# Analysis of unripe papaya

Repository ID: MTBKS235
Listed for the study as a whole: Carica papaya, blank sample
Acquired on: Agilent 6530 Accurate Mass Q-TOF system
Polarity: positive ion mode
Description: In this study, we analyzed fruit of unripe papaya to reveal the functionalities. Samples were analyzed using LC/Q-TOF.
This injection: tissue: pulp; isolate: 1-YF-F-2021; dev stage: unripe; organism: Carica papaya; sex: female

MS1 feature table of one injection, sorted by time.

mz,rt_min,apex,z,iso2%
182.975,12.92,1.6e3,-,-
384.250,12.92,3.2e3,-,-
158.002,12.94,2.4e3,-,-
384.249,12.94,3.2e3,-,-
149.044,12.95,1.7e3,-,-
367.149,12.97,1.6e3,-,-
111.010,12.99,2.5e3,-,-
121.051,13.02,2.6e3,-,-
151.950,13.04,1.6e3,-,-
151.949,13.10,1.7e3,-,-
367.149,13.11,1.7e3,-,-
140.954,13.16,1.7e3,-,-
59.050,13.17,1.9e3,-,-
223.989,13.19,1.6e3,-,-
143.002,13.21,2.6e3,-,-
158.002,13.24,2.4e3,-,-
128.953,13.26,1.6e3,-,-
111.009,13.26,2.4e3,-,-
143.001,13.27,2.2e3,-,-
121.051,13.28,5.3e3,-,-
111.012,13.28,1.9e3,-,-
158.964,13.31,5.4e3,-,-
112.006,13.31,2.2e3,-,-
96.961,13.31,1.8e3,-,-
111.009,13.32,2.3e3,-,-
117.090,13.32,1.7e3,-,-
149.952,13.35,2.7e3,-,-
114.092,13.36,3.4e3,-,-
151.033,13.37,4.4e3,-,-
112.004,13.38,1.9e3,-,-
111.011,13.38,1.9e3,-,-
130.964,13.41,1.9e3,-,-
158.003,13.44,2.0e3,-,-
151.949,13.45,1.8e3,-,-
122.964,13.47,2.0e3,-,-
149.952,13.48,2.4e3,-,-
151.951,13.48,1.7e3,-,-
111.010,13.49,2.0e3,-,-
121.051,13.50,2.5e3,-,-
127.024,13.51,5.2e3,-,-
143.001,13.53,2.5e3,-,-
923.012,13.57,2.0e3,1,-
84.960,13.57,3.6e3,-,-
149.952,13.57,3.0e3,-,-
143.000,13.60,2.5e3,-,-
158.004,13.71,1.8e3,-,-
125.986,13.71,3.9e3,-,-
136.062,13.73,3.3e3,-,-
121.051,13.75,4.3e3,-,-
127.025,13.77,5.1e3,-,-
125.987,13.77,3.5e3,-,-
296.173,13.78,2.3e3,1,-
158.966,13.78,5.3e3,-,-
117.091,13.79,2.5e3,-,-
296.168,13.80,2.8e3,-,-
317.100,13.81,1.6e3,-,-
301.124,13.82,2.1e3,-,-
140.954,13.82,1.9e3,-,-
158.001,13.84,2.1e3,-,-
111.008,13.84,2.0e3,-,-
149.953,13.85,2.4e3,-,-
97.969,13.87,2.6e3,-,-
127.023,13.89,5.0e3,-,-
434.239,13.90,1.9e3,1,-
122.964,13.90,2.3e3,-,-
149.952,13.97,2.6e3,-,-
274.201,13.97,4.6e3,1,-
168.050,13.99,3.1e3,-,-
158.964,13.99,5.3e3,-,-
182.976,13.99,1.7e3,-,-
127.024,14.02,4.7e3,-,-
130.966,14.05,1.9e3,-,-
168.050,14.06,3.0e3,-,-
112.006,14.10,2.2e3,-,-
151.950,14.11,1.8e3,-,-
143.001,14.11,2.5e3,-,-
121.051,14.13,3.4e3,-,-
122.963,14.14,2.0e3,-,-
223.989,14.16,1.7e3,-,-
218.102,14.20,2.7e3,1,-
922.010,14.22,5.5e3,-,-
420.250,14.22,2.0e3,-,-
151.950,14.24,1.6e3,-,-
149.952,14.29,2.2e3,-,-
59.050,14.30,2.7e3,-,-
135.101,14.31,2.2e3,-,-
122.964,14.32,2.5e3,-,-
158.005,14.38,1.9e3,-,-
158.964,14.38,4.7e3,-,-
127.026,14.38,3.9e3,-,-
143.001,14.39,2.4e3,-,-
256.190,14.41,2.1e3,-,-
143.000,14.50,2.0e3,-,-
122.964,14.51,2.3e3,-,-
168.050,14.52,3.0e3,-,-
112.007,14.52,1.8e3,-,-
158.964,14.53,5.0e3,-,-
121.051,14.53,5.5e3,-,-
151.035,14.56,5.0e3,-,-
157.999,14.56,2.2e3,-,-
223.990,14.57,1.8e3,-,-
122.961,14.58,1.7e3,-,-
155.154,14.61,3.1e3,-,-
149.953,14.62,2.7e3,-,-
149.954,14.65,2.3e3,-,-
223.989,14.70,1.6e3,-,-
125.986,14.73,3.7e3,-,-
149.953,14.75,2.2e3,-,-
385.233,14.76,3.5e3,1,-
122.964,14.82,2.1e3,-,-
97.970,14.82,1.8e3,-,-
158.002,14.82,1.9e3,-,-
158.964,14.90,5.1e3,-,-
143.001,14.92,2.4e3,-,-
419.245,14.94,2.3e3,1,-
412.281,14.96,5.1e3,-,-
158.002,15.00,2.3e3,-,-
111.012,15.02,1.6e3,-,-
97.969,15.06,2.0e3,-,-
312.167,15.07,2.1e3,-,-
312.164,15.07,2.5e3,-,-
168.050,15.09,2.8e3,-,-
122.964,15.11,2.4e3,-,-
112.007,15.16,2.1e3,-,-
149.044,15.21,1.7e3,-,-
151.035,15.24,4.9e3,-,-
127.024,15.26,4.6e3,-,-
143.001,15.26,2.4e3,-,-
149.953,15.29,2.3e3,-,-
121.051,15.32,5.5e3,-,-
97.969,15.33,1.9e3,-,-
254.175,15.34,3.0e3,1,-
143.001,15.34,2.5e3,-,-
223.989,15.41,1.6e3,-,-
125.987,15.42,3.6e3,-,-
158.002,15.43,2.0e3,-,-
97.970,15.44,1.8e3,-,-
182.976,15.44,1.6e3,-,-
111.010,15.45,2.3e3,-,-
151.949,15.48,1.7e3,-,-
923.013,15.48,2.3e3,-,-
111.012,15.49,1.8e3,-,-
125.986,15.52,3.5e3,-,-
168.050,15.53,3.0e3,-,-
391.158,15.53,2.0e3,1,-
666.296,15.54,3.1e3,-,-
158.967,15.59,3.7e3,-,-
84.960,15.61,3.4e3,-,-
142.998,15.61,2.3e3,-,-
122.963,15.63,2.2e3,-,-
151.036,15.64,5.0e3,-,-
152.068,15.66,1.7e3,-,-
143.001,15.70,2.4e3,-,-
97.969,15.72,2.0e3,-,-
344.228,15.73,4.4e3,-,-
121.051,15.73,3.3e3,-,-
168.050,15.75,2.8e3,-,-
114.091,15.75,1.9e3,-,-
158.002,15.79,2.3e3,-,-
97.966,15.84,1.7e3,-,-
112.006,15.84,1.9e3,-,-
127.024,15.86,4.5e3,-,-
504.243,15.89,2.3e3,-,-
923.015,15.91,1.7e3,-,-
149.045,15.92,2.2e3,-,-
274.201,15.93,1.8e3,-,-
923.013,15.96,2.1e3,-,-
122.964,15.97,2.1e3,-,-
288.147,15.97,1.7e3,-,-
288.143,15.98,2.1e3,-,-
223.988,16.03,1.6e3,-,-
238.178,16.05,2.4e3,-,-
158.003,16.06,2.2e3,-,-
143.001,16.07,2.4e3,-,-
182.970,16.07,1.8e3,-,-
149.043,16.07,2.3e3,-,-
97.969,16.10,2.0e3,-,-
168.050,16.12,2.6e3,-,-
193.145,16.12,2.2e3,-,-
158.964,16.14,3.9e3,-,-
121.051,16.16,4.6e3,-,-
441.142,16.17,2.2e3,1,-
122.966,16.17,1.9e3,-,-
149.952,16.17,2.0e3,-,-
111.010,16.20,2.0e3,-,-
122.964,16.21,2.3e3,-,-
420.187,16.21,2.8e3,-,-
193.143,16.23,3.9e3,-,-
59.050,16.23,1.7e3,-,-
188.092,16.26,1.6e3,-,-
257.193,16.27,5.2e3,-,-
158.004,16.29,1.7e3,-,-
923.013,16.31,2.2e3,1,-
158.003,16.33,2.3e3,-,-
142.999,16.37,2.1e3,-,-
149.953,16.37,2.0e3,-,-
168.050,16.40,2.8e3,-,-
238.069,16.41,3.6e3,-,-
193.142,16.44,3.5e3,-,-
111.010,16.45,2.3e3,-,-
